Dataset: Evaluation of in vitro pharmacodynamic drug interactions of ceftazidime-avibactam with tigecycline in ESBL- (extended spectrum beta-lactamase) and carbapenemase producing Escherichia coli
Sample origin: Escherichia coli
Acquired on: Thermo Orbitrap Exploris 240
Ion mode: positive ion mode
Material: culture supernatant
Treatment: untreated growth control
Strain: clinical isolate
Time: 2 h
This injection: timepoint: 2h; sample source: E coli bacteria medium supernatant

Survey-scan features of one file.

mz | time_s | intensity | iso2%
382.1372 | 454 | 3.6e6 | -
555.1329 | 454 | 1.7e6 | -
372.9598 | 454 | 1.4e6 | 20
297.0481 | 454 | 8.6e5 | -
593.0887 | 454 | 7.9e5 | -
477.0222 | 454 | 6.0e5 | -
329.0298 | 455 | 6.1e5 | -
104.0705 | 455 | 4.4e6 | -
87.0439 | 455 | 1.3e6 | -
86.0599 | 455 | 1.0e6 | -
122.9243 | 455 | 9.2e5 | -
424.2075 | 455 | 5.2e5 | -
570.3238 | 456 | 2.0e6 | -
239.1540 | 456 | 1.8e6 | -
400.2010 | 456 | 1.7e6 | -
379.0068 | 456 | 6.7e5 | -
608.2796 | 456 | 5.9e5 | -
439.2426 | 456 | 5.9e5 | -
435.2711 | 457 | 6.5e6 | 3
407.2650 | 457 | 5.8e6 | 4
281.1008 | 457 | 5.0e6 | 8
292.1168 | 457 | 2.8e6 | -
164.0916 | 457 | 1.3e6 | -
445.2207 | 457 | 1.3e6 | 9
473.2268 | 457 | 1.0e6 | -
254.1609 | 457 | 9.7e5 | -
146.0810 | 457 | 6.2e5 | -
265.0349 | 458 | 2.2e6 | 12
338.1708 | 460 | 8.1e5 | -
612.3341 | 460 | 8.0e5 | -
547.1674 | 460 | 5.2e5 | -
275.2075 | 461 | 3.5e6 | -
509.2116 | 461 | 2.9e6 | -
404.1693 | 461 | 1.7e6 | -
411.2365 | 461 | 1.2e6 | -
592.2483 | 461 | 9.8e5 | -
244.2130 | 461 | 9.6e5 | -
225.1709 | 461 | 9.0e5 | -
521.2481 | 461 | 8.1e5 | -
461.2602 | 461 | 6.6e5 | -
397.2209 | 461 | 5.6e5 | -
650.2901 | 461 | 5.5e5 | -
593.3419 | 461 | 5.4e5 | -
233.1494 | 462 | 6.7e6 | -
289.0616 | 462 | 3.7e6 | -
420.1529 | 462 | 2.7e6 | 6
454.3020 | 462 | 2.3e6 | -
328.1267 | 462 | 1.7e6 | -
371.2287 | 462 | 7.9e5 | -
226.1184 | 462 | 6.2e5 | -
500.3550 | 463 | 1.5e6 | -
427.2549 | 463 | 1.4e6 | -
471.2558 | 463 | 1.0e6 | -
90.0548 | 463 | 9.5e5 | -
190.0531 | 463 | 7.8e5 | -
74.0599 | 463 | 6.9e5 | -
162.1123 | 463 | 5.4e5 | -
273.0877 | 463 | 5.4e5 | -
571.2650 | 464 | 2.3e6 | -
290.1708 | 465 | 5.8e6 | -
447.2447 | 465 | 2.1e6 | -
554.2924 | 465 | 1.7e6 | -
373.2080 | 465 | 8.7e5 | -
740.3926 | 465 | 8.6e5 | -
589.3660 | 465 | 7.0e5 | -
400.2188 | 465 | 6.4e5 | -
281.1241 | 465 | 5.5e5 | -
225.0980 | 466 | 5.7e6 | -
173.1283 | 466 | 3.5e6 | -
201.1232 | 466 | 2.8e6 | -
143.0813 | 467 | 1.4e6 | -
300.2027 | 467 | 1.3e6 | -
555.3857 | 467 | 1.3e6 | -
215.1269 | 467 | 9.0e5 | -
199.1076 | 467 | 1.5e6 | -
277.0850 | 467 | 1.1e6 | -
173.0919 | 467 | 8.8e5 | 26
272.1967 | 468 | 3.1e6 | -
259.1531 | 468 | 1.2e6 | -
246.1447 | 469 | 1.8e6 | -
721.3867 | 469 | 9.4e5 | -
452.1902 | 469 | 8.2e5 | -
436.2164 | 469 | 5.8e5 | -
570.3239 | 470 | 4.5e6 | 13
359.2650 | 470 | 2.9e6 | -
303.2024 | 470 | 1.3e6 | -
129.1021 | 470 | 9.0e5 | -
157.0970 | 470 | 7.8e5 | -
117.0738 | 471 | 3.5e6 | -
341.1817 | 471 | 2.9e6 | -
424.2076 | 471 | 8.2e5 | -
271.1530 | 471 | 7.5e5 | -
230.1497 | 472 | 4.0e6 | -
222.0759 | 472 | 1.6e6 | -
302.1708 | 472 | 1.2e6 | -
483.2921 | 474 | 5.9e6 | 4
778.4079 | 474 | 8.2e5 | 12
412.1824 | 474 | 5.7e5 | -
719.4174 | 475 | 1.2e6 | -
213.1596 | 475 | 1.1e6 | -
